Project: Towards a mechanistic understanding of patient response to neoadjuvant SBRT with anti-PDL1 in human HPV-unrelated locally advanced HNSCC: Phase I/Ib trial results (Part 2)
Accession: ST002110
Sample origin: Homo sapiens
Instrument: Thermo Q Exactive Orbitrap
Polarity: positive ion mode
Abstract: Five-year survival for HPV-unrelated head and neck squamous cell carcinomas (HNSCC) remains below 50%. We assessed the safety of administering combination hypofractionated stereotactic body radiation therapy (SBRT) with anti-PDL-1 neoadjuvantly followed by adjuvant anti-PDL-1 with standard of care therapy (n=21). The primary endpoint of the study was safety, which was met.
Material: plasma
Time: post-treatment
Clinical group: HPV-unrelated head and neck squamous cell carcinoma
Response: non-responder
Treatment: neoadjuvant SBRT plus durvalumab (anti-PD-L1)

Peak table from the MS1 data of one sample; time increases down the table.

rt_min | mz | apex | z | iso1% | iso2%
0.64 | 193.035 | 1.3e5 | - | - | -
0.64 | 320.034 | 6.5e4 | - | - | -
0.64 | 176.936 | 3.3e5 | - | - | -
0.64 | 896.794 | 3.1e5 | - | - | -
0.64 | 105.042 | 2.3e5 | - | - | -
0.64 | 284.994 | 2.2e5 | - | - | -
0.64 | 328.884 | 2.0e5 | - | - | -
0.64 | 192.910 | 1.9e5 | - | - | -
0.64 | 192.074 | 1.9e5 | - | - | -
0.64 | 79.990 | 1.8e5 | - | - | -
0.64 | 188.176 | 1.4e5 | - | - | -
0.64 | 199.991 | 1.4e5 | - | - | -
0.64 | 84.911 | 9.8e4 | - | - | -
0.64 | 186.912 | 9.5e4 | - | - | -
0.65 | 298.052 | 1.4e5 | - | - | -
0.65 | 150.977 | 1.0e5 | - | - | -
0.65 | 155.042 | 2.3e5 | - | - | -
0.65 | 100.917 | 1.5e5 | - | - | -
0.65 | 116.891 | 1.5e5 | - | - | -
0.66 | 152.032 | 3.4e5 | - | - | -
0.66 | 170.854 | 3.2e5 | - | - | -
0.66 | 118.061 | 3.2e5 | - | - | -
0.66 | 156.877 | 3.2e5 | - | - | -
0.66 | 228.812 | 2.8e5 | - | - | -
0.66 | 133.061 | 2.7e5 | - | - | -
0.66 | 172.851 | 2.2e5 | - | - | -
0.66 | 115.063 | 3.4e5 | - | - | -
0.66 | 220.067 | 3.3e5 | - | - | -
0.66 | 214.006 | 3.0e5 | - | - | -
0.66 | 230.810 | 2.6e5 | - | - | -
0.66 | 185.960 | 2.5e5 | - | - | -
0.66 | 88.038 | 9.9e4 | - | - | -
0.67 | 145.049 | 3.5e5 | - | - | -
0.67 | 79.042 | 3.2e5 | - | - | -
0.67 | 127.039 | 2.6e5 | - | - | -
0.67 | 178.008 | 8.3e4 | - | - | -
0.68 | 381.025 | 3.1e5 | - | - | -
0.68 | 418.998 | 3.0e5 | - | - | -
0.68 | 141.066 | 2.3e5 | - | - | -
0.68 | 179.048 | 1.9e5 | - | - | -
0.68 | 483.131 | 1.6e5 | - | - | -
0.68 | 390.990 | 2.0e5 | - | - | -
0.69 | 174.149 | 3.3e5 | - | - | -
0.69 | 226.045 | 3.3e5 | - | - | -
0.69 | 943.224 | 3.0e5 | - | - | -
0.69 | 117.067 | 2.7e5 | - | - | -
0.69 | 200.128 | 2.7e5 | - | - | -
0.69 | 152.054 | 2.7e5 | - | - | -
0.69 | 263.123 | 2.6e5 | - | - | -
0.69 | 189.123 | 2.6e5 | - | - | -
0.69 | 217.154 | 2.3e5 | - | - | -
0.69 | 212.103 | 2.2e5 | - | - | -
0.69 | 369.008 | 2.2e5 | - | - | -
0.69 | 749.110 | 2.2e5 | - | - | -
0.69 | 269.123 | 2.2e5 | - | - | -
0.69 | 178.086 | 2.1e5 | - | - | -
0.69 | 143.118 | 2.1e5 | - | - | -
0.69 | 170.032 | 2.0e5 | - | - | -
0.69 | 176.128 | 1.6e5 | - | - | -
0.69 | 173.092 | 1.6e5 | - | - | -
0.69 | 286.932 | 1.5e5 | - | - | -
0.69 | 247.128 | 1.4e5 | - | - | -
0.69 | 176.066 | 1.3e5 | - | - | -
0.69 | 69.070 | 1.2e5 | - | - | -
0.69 | 272.955 | 8.6e4 | - | - | -
0.69 | 81.520 | 3.3e5 | - | - | -
0.69 | 307.112 | 3.2e5 | - | - | -
0.69 | 212.999 | 3.2e5 | - | - | -
0.69 | 157.097 | 3.2e5 | - | - | -
0.69 | 252.971 | 3.1e5 | - | - | -
0.69 | 96.044 | 3.1e5 | - | - | -
0.69 | 210.061 | 3.0e5 | - | - | -
0.69 | 529.088 | 2.7e5 | - | - | -
0.69 | 217.129 | 2.6e5 | - | - | -
0.69 | 248.148 | 2.5e5 | - | - | -
0.69 | 175.108 | 2.5e5 | - | - | -
0.69 | 267.058 | 2.3e5 | - | - | -
0.69 | 230.990 | 2.2e5 | - | - | -
0.69 | 119.083 | 2.2e5 | - | - | -
0.69 | 180.102 | 2.1e5 | - | - | -
0.69 | 103.054 | 2.0e5 | - | - | -
0.69 | 134.027 | 2.0e5 | - | - | -
0.69 | 245.077 | 1.9e5 | - | - | -
0.69 | 230.095 | 1.6e5 | - | - | -
0.69 | 162.076 | 1.6e5 | - | - | -
0.69 | 171.076 | 1.5e5 | - | - | -
0.69 | 436.041 | 1.5e5 | - | - | -
0.69 | 210.050 | 1.4e5 | - | - | -
0.69 | 149.060 | 1.4e5 | - | - | -
0.69 | 175.031 | 1.3e5 | - | - | -
0.69 | 201.087 | 1.3e5 | - | - | -
0.69 | 389.987 | 1.3e5 | - | - | -
0.69 | 154.050 | 1.3e5 | - | - | -
0.69 | 310.976 | 1.1e5 | - | - | -
0.69 | 91.054 | 1.1e5 | - | - | -
0.69 | 83.021 | 8.2e4 | - | - | -
0.70 | 435.037 | 3.1e5 | - | - | -
0.70 | 151.039 | 1.4e5 | - | - | -
0.70 | 185.115 | 3.0e5 | - | - | -
0.70 | 135.003 | 2.9e5 | - | - | -
0.70 | 233.113 | 2.7e5 | - | - | -
0.70 | 148.112 | 2.5e5 | - | - | -
0.70 | 99.531 | 1.8e5 | - | - | -
0.70 | 220.118 | 1.8e5 | - | - | -
0.70 | 184.986 | 1.7e5 | - | - | -
0.70 | 134.045 | 1.7e5 | - | - | -
0.70 | 479.001 | 1.5e5 | - | - | -
0.70 | 181.072 | 1.3e5 | - | - | -
0.70 | 195.122 | 1.3e5 | - | - | -
0.70 | 243.052 | 1.2e5 | - | - | -
0.70 | 140.986 | 1.2e5 | - | - | -
0.70 | 246.090 | 1.2e5 | - | - | -
0.70 | 704.045 | 1.0e5 | - | - | -
0.70 | 211.069 | 1.0e5 | - | - | -
0.71 | 180.086 | 2.4e5 | - | - | -
0.71 | 158.922 | 1.7e5 | - | - | -
0.71 | 261.131 | 1.6e5 | - | - | -
0.71 | 383.964 | 1.4e5 | - | - | -
0.71 | 198.862 | 1.1e5 | - | - | -
0.71 | 176.952 | 1.1e5 | - | - | -
0.71 | 124.087 | 1.0e5 | - | - | -
0.71 | 235.180 | 1.0e5 | - | - | -
0.71 | 548.054 | 1.0e5 | - | - | -
0.71 | 312.952 | 8.2e4 | - | - | -
0.71 | 451.012 | 7.6e4 | - | - | -
0.71 | 389.972 | 3.0e5 | - | - | -
0.71 | 403.967 | 2.9e5 | - | - | -
0.71 | 185.128 | 2.0e5 | - | - | -
0.71 | 570.036 | 1.5e5 | - | - | -
0.71 | 472.993 | 1.4e5 | - | - | -
0.71 | 405.946 | 1.3e5 | - | - | -
0.71 | 239.149 | 1.2e5 | - | - | -
0.71 | 438.983 | 9.7e4 | - | - | -
0.71 | 377.015 | 8.1e4 | - | - | -
0.71 | 434.973 | 7.6e4 | - | - | -
0.71 | 154.880 | 6.7e4 | - | - | -
0.72 | 75.044 | 7.2e4 | - | - | -
0.72 | 201.984 | 6.9e4 | - | - | -
0.72 | 141.006 | 6.2e4 | - | - | -
0.72 | 126.091 | 5.9e4 | - | - | -
0.72 | 194.096 | 5.6e4 | - | - | -
0.72 | 396.999 | 5.4e4 | - | - | -
0.72 | 682.063 | 1.9e5 | - | - | -
0.72 | 124.036 | 1.3e5 | - | - | -
0.72 | 87.080 | 1.2e5 | - | - | -
0.72 | 75.080 | 8.3e4 | - | - | -
0.72 | 324.001 | 7.8e4 | - | - | -
0.72 | 228.232 | 6.1e4 | - | - | -
0.72 | 419.941 | 5.9e4 | - | - | -
0.72 | 151.112 | 5.7e4 | - | - | -
0.73 | 171.100 | 1.4e5 | - | - | -
0.73 | 944.227 | 7.3e4 | - | - | -
0.73 | 196.091 | 6.5e4 | - | - | -
0.73 | 103.058 | 4.6e4 | - | - | -
0.73 | 182.033 | 3.5e4 | - | - | -
0.74 | 75.947 | 1.5e5 | - | - | -
0.74 | 676.051 | 6.2e4 | - | - | -
0.74 | 154.050 | 6.0e4 | - | - | -
0.74 | 375.994 | 5.6e4 | - | - | -
0.74 | 191.102 | 2.0e5 | - | - | -
0.74 | 84.057 | 1.7e5 | - | - | -
0.74 | 156.984 | 1.5e5 | - | - | -
0.74 | 207.149 | 1.1e5 | - | - | -
0.74 | 246.169 | 1.0e5 | - | - | -
0.74 | 213.146 | 1.0e5 | - | - | -
0.74 | 102.535 | 8.5e4 | - | - | -
0.74 | 85.078 | 7.6e4 | - | - | -
0.74 | 696.058 | 7.5e4 | - | - | -
0.74 | 199.180 | 4.9e4 | - | - | -
0.74 | 152.054 | 4.7e4 | - | - | -
0.74 | 937.213 | 4.0e4 | - | - | -
0.74 | 195.087 | 3.8e4 | - | - | -
0.75 | 210.127 | 2.2e5 | - | - | -
0.75 | 97.076 | 1.7e5 | - | - | -
0.75 | 379.991 | 1.2e5 | - | - | -
0.75 | 392.982 | 9.2e4 | - | - | -
0.75 | 147.030 | 6.8e4 | - | - | -
0.75 | 659.833 | 5.8e4 | - | - | -
0.76 | 198.010 | 8.5e4 | - | - | -
0.76 | 218.984 | 5.7e4 | - | - | -
0.76 | 181.049 | 4.1e4 | - | - | -
0.76 | 94.065 | 3.7e4 | - | - | -
0.77 | 86.060 | 2.9e5 | - | - | -
0.77 | 75.063 | 2.1e5 | - | - | -
0.77 | 661.085 | 9.4e4 | - | - | -
0.77 | 172.152 | 4.9e4 | - | - | -
0.77 | 190.049 | 4.4e4 | - | - | -
0.77 | 899.259 | 1.7e5 | 1 | 42 | -
0.77 | 133.069 | 1.5e5 | - | - | -
0.77 | 99.092 | 1.5e5 | - | - | -
0.77 | 921.241 | 1.2e5 | - | - | -
0.77 | 878.280 | 1.2e5 | - | - | -
0.77 | 647.102 | 8.4e4 | - | - | -
0.77 | 634.104 | 8.0e4 | - | - | -
0.77 | 188.074 | 6.8e4 | - | - | -
0.77 | 465.968 | 5.4e4 | - | - | -
0.77 | 103.058 | 5.3e4 | - | - | -
0.77 | 113.107 | 5.2e4 | - | - | -
0.77 | 236.089 | 4.6e4 | - | - | -
0.77 | 71.049 | 3.7e4 | - | - | -
0.77 | 157.061 | 3.7e4 | - | - | -
0.78 | 623.135 | 2.8e5 | 1 | 25 | -
0.78 | 146.044 | 2.3e5 | - | - | -
0.78 | 124.036 | 1.3e5 | - | - | -
0.78 | 175.031 | 1.2e5 | - | - | -
0.78 | 192.050 | 1.1e5 | - | - | -
0.78 | 210.009 | 1.1e5 | - | - | -
0.78 | 384.994 | 9.3e4 | - | - | -
0.78 | 217.979 | 8.1e4 | - | - | -
0.78 | 663.090 | 7.9e4 | - | - | -
0.78 | 915.230 | 7.7e4 | - | - | -
0.78 | 631.129 | 6.2e4 | - | - | -
0.78 | 205.086 | 5.9e4 | - | - | -
0.78 | 73.398 | 5.6e4 | - | - | -
0.78 | 85.078 | 5.5e4 | - | - | -
0.78 | 736.077 | 5.2e4 | - | - | -
0.78 | 112.519 | 4.2e4 | - | - | -
0.78 | 169.061 | 4.0e4 | - | - | -
0.78 | 112.007 | 3.2e4 | - | - | -
0.78 | 111.039 | 2.6e5 | - | - | -
0.78 | 94.045 | 2.6e5 | - | - | -
0.78 | 382.988 | 2.0e5 | - | - | -
0.78 | 952.172 | 1.9e5 | - | - | -
0.78 | 123.055 | 1.7e5 | - | - | -
0.78 | 122.547 | 1.5e5 | - | - | -
0.78 | 215.983 | 1.1e5 | - | - | -
0.78 | 108.023 | 9.2e4 | - | - | -
0.78 | 385.991 | 8.9e4 | - | - | -
0.78 | 358.996 | 7.7e4 | - | - | -
0.78 | 95.044 | 4.7e4 | - | - | -
0.78 | 192.068 | 4.6e4 | - | - | -
0.78 | 101.047 | 4.4e4 | - | - | -
0.78 | 94.546 | 4.3e4 | - | - | -
0.78 | 178.551 | 4.1e4 | - | - | -
0.79 | 674.076 | 2.6e5 | 1 | 31 | 37
0.79 | 139.018 | 2.6e5 | - | - | -
0.79 | 371.997 | 2.5e5 | - | - | -
0.79 | 370.999 | 2.4e5 | - | - | -
0.79 | 355.011 | 1.5e5 | - | - | -
0.79 | 664.088 | 1.3e5 | - | - | -
0.79 | 90.507 | 1.1e5 | - | - | -
0.79 | 386.990 | 9.5e4 | - | - | -
0.79 | 168.982 | 7.9e4 | - | - | -
0.79 | 368.994 | 7.7e4 | - | - | -
0.79 | 974.153 | 7.4e4 | - | - | -
0.79 | 148.023 | 6.4e4 | - | - | -
0.79 | 236.957 | 5.7e4 | - | - | -
0.79 | 111.091 | 5.3e4 | - | - | -
0.79 | 140.069 | 5.1e4 | - | - | -
0.79 | 135.101 | 5.1e4 | - | - | -
0.79 | 151.112 | 4.5e4 | - | - | -
0.79 | 115.095 | 4.1e4 | - | - | -
0.79 | 195.138 | 3.0e4 | - | - | -
0.79 | 351.012 | 3.3e5 | 1 | 18 | -
0.79 | 609.146 | 1.5e5 | - | - | -
0.79 | 135.003 | 1.3e5 | - | - | -
0.80 | 186.539 | 2.1e5 | 2 | 29 | -
0.80 | 339.037 | 1.7e5 | - | - | -
0.80 | 953.175 | 9.8e4 | - | - | -
0.80 | 640.105 | 8.3e4 | - | - | -
0.80 | 901.235 | 5.8e4 | - | - | -
0.80 | 137.079 | 3.3e4 | - | - | -
0.80 | 877.279 | 3.0e5 | - | - | -
0.80 | 134.039 | 1.1e5 | - | - | -
0.80 | 280.162 | 1.1e5 | - | - | -
0.80 | 636.104 | 9.3e4 | - | - | -
0.80 | 934.197 | 7.6e4 | - | - | -
0.80 | 162.065 | 6.1e4 | - | - | -
0.80 | 195.525 | 6.1e4 | - | - | -
0.80 | 644.107 | 5.4e4 | - | - | -
0.80 | 151.075 | 3.2e4 | - | - | -
0.81 | 106.086 | 1.4e5 | - | - | -
0.81 | 83.536 | 2.7e4 | - | - | -
0.81 | 930.189 | 3.4e5 | 1 | 46 | 16
0.81 | 648.101 | 7.2e4 | - | - | -
0.81 | 182.022 | 3.6e4 | - | - | -
0.81 | 101.107 | 3.5e4 | - | - | -
0.81 | 203.067 | 3.2e4 | - | - | -
0.81 | 211.131 | 2.5e4 | - | - | -
0.82 | 117.102 | 3.4e5 | - | - | -
0.82 | 641.108 | 3.0e5 | - | - | -
0.82 | 114.055 | 2.1e5 | - | - | -
0.82 | 113.071 | 1.8e5 | - | - | -
0.82 | 134.039 | 1.5e5 | - | - | -
0.82 | 369.041 | 1.4e5 | - | - | -
0.82 | 646.101 | 1.2e5 | - | - | -
0.82 | 89.071 | 1.1e5 | - | - | -
0.82 | 115.086 | 1.1e5 | - | - | -
0.82 | 527.182 | 1.0e5 | - | - | -
0.82 | 356.009 | 8.5e4 | - | - | -
0.82 | 651.087 | 8.0e4 | - | - | -
0.82 | 921.195 | 6.2e4 | - | - | -
0.82 | 106.520 | 5.6e4 | - | - | -
0.82 | 292.683 | 5.1e4 | - | - | -
0.82 | 649.098 | 4.9e4 | - | - | -
0.82 | 172.004 | 4.8e4 | - | - | -
0.82 | 112.519 | 4.8e4 | - | - | -
0.82 | 169.006 | 4.2e4 | - | - | -
0.82 | 209.154 | 3.1e4 | - | - | -
0.82 | 232.154 | 2.8e4 | - | - | -
0.82 | 100.087 | 2.4e4 | - | - | -
0.82 | 116.107 | 1.8e5 | - | - | -
0.82 | 354.011 | 1.8e5 | - | - | -
0.82 | 134.117 | 9.8e4 | - | - | -
0.82 | 343.016 | 8.0e4 | - | - | -
0.82 | 155.003 | 6.0e4 | - | - | -
0.82 | 72.044 | 5.6e4 | - | - | -
0.82 | 369.351 | 4.7e4 | - | - | -
0.82 | 935.197 | 4.0e4 | - | - | -
0.82 | 127.086 | 3.5e4 | - | - | -
0.82 | 144.085 | 3.4e4 | - | - | -
0.82 | 195.087 | 3.4e4 | - | - | -
0.82 | 122.060 | 2.9e4 | - | - | -
0.82 | 150.112 | 2.9e4 | - | - | -
0.82 | 141.066 | 2.7e4 | - | - | -
0.83 | 443.985 | 1.0e5 | - | - | -
0.83 | 955.197 | 6.0e4 | - | - | -
0.83 | 126.091 | 2.9e4 | - | - | -
0.84 | 112.021 | 3.5e4 | - | - | -
0.84 | 199.029 | 3.5e4 | - | - | -
0.84 | 181.122 | 3.1e4 | - | - | -
0.84 | 185.988 | 3.0e4 | - | - | -
0.84 | 182.029 | 3.0e4 | - | - | -
0.84 | 629.104 | 2.2e5 | - | - | -
0.84 | 145.097 | 1.2e5 | - | - | -
0.84 | 98.096 | 6.1e4 | - | - | -
0.84 | 83.085 | 3.3e4 | - | - | -
0.84 | 157.122 | 2.4e4 | - | - | -
0.85 | 205.126 | 7.0e4 | - | - | -
0.85 | 123.080 | 2.9e4 | - | - | -
0.85 | 145.049 | 2.4e4 | - | - | -
0.85 | 179.093 | 5.1e4 | - | - | -
0.86 | 283.262 | 5.8e4 | - | - | -
0.86 | 265.705 | 3.5e4 | - | - | -
0.86 | 99.080 | 2.7e4 | - | - | -
0.86 | 125.096 | 2.8e4 | - | - | -
0.87 | 148.042 | 9.1e4 | - | - | -
0.87 | 104.053 | 7.3e4 | - | - | -
0.87 | 139.002 | 5.1e4 | - | - | -
0.87 | 127.979 | 4.2e4 | - | - | -
0.87 | 297.107 | 2.8e4 | - | - | -
0.87 | 133.032 | 2.8e5 | - | - | -
0.87 | 123.044 | 2.2e5 | - | - | -
0.87 | 229.154 | 2.1e5 | 1 | 19 | -
0.87 | 192.068 | 1.2e5 | - | - | -
0.87 | 205.028 | 1.1e5 | - | - | -
0.87 | 193.034 | 1.1e5 | - | - | -
0.87 | 229.012 | 7.7e4 | - | - | -
0.87 | 175.024 | 7.5e4 | - | - | -
0.87 | 202.118 | 7.0e4 | - | - | -
0.87 | 129.018 | 6.6e4 | - | - | -
0.87 | 174.034 | 5.8e4 | - | - | -
0.87 | 187.985 | 5.2e4 | - | - | -
0.87 | 335.978 | 4.8e4 | - | - | -
0.87 | 156.023 | 4.7e4 | - | - | -
0.87 | 231.007 | 4.1e4 | - | - | -
0.87 | 216.019 | 4.1e4 | - | - | -
0.87 | 538.035 | 3.8e4 | - | - | -
0.87 | 246.055 | 3.6e4 | - | - | -
0.87 | 139.050 | 3.1e4 | - | - | -
0.87 | 230.982 | 3.1e4 | - | - | -
0.88 | 147.044 | 1.6e5 | - | - | -
0.88 | 119.049 | 9.4e4 | - | - | -
0.88 | 202.029 | 6.2e4 | - | - | -
0.88 | 147.029 | 5.7e4 | - | - | -
0.88 | 85.065 | 5.6e4 | - | - | -
0.88 | 140.082 | 5.2e4 | - | - | -
0.88 | 130.978 | 4.5e4 | - | - | -
0.88 | 127.075 | 4.3e4 | - | - | -
0.88 | 162.076 | 4.1e4 | - | - | -
0.88 | 129.980 | 3.8e4 | - | - | -
0.88 | 200.128 | 3.3e4 | - | - | -
0.88 | 250.147 | 3.2e4 | - | - | -
0.88 | 91.054 | 3.2e4 | - | - | -
0.89 | 120.025 | 5.2e4 | - | - | -
0.89 | 118.065 | 2.7e4 | - | - | -
0.89 | 302.019 | 2.3e5 | - | - | -
0.89 | 187.096 | 1.7e5 | - | - | -
0.89 | 215.128 | 1.4e5 | - | - | -
0.89 | 363.036 | 1.0e5 | - | - | -
0.89 | 142.991 | 1.0e5 | - | - | -
0.89 | 233.138 | 8.5e4 | - | - | -
0.89 | 335.018 | 7.1e4 | - | - | -
0.89 | 379.990 | 6.7e4 | - | - | -
0.89 | 339.037 | 6.2e4 | - | - | -
0.89 | 355.042 | 5.8e4 | - | - | -
0.89 | 132.048 | 5.7e4 | - | - | -
0.89 | 353.009 | 5.1e4 | - | - | -
0.89 | 171.006 | 4.7e4 | - | - | -
0.89 | 220.051 | 4.6e4 | - | - | -
0.89 | 153.127 | 4.3e4 | - | - | -
0.89 | 368.995 | 4.1e4 | - | - | -
0.89 | 386.990 | 4.1e4 | - | - | -
0.89 | 142.086 | 4.1e4 | - | - | -
0.89 | 196.024 | 4.0e4 | - | - | -
0.89 | 160.079 | 4.0e4 | - | - | -
0.89 | 96.515 | 3.7e4 | - | - | -
0.89 | 383.964 | 3.6e4 | - | - | -
0.89 | 112.519 | 3.3e4 | - | - | -
0.89 | 163.075 | 3.1e4 | - | - | -
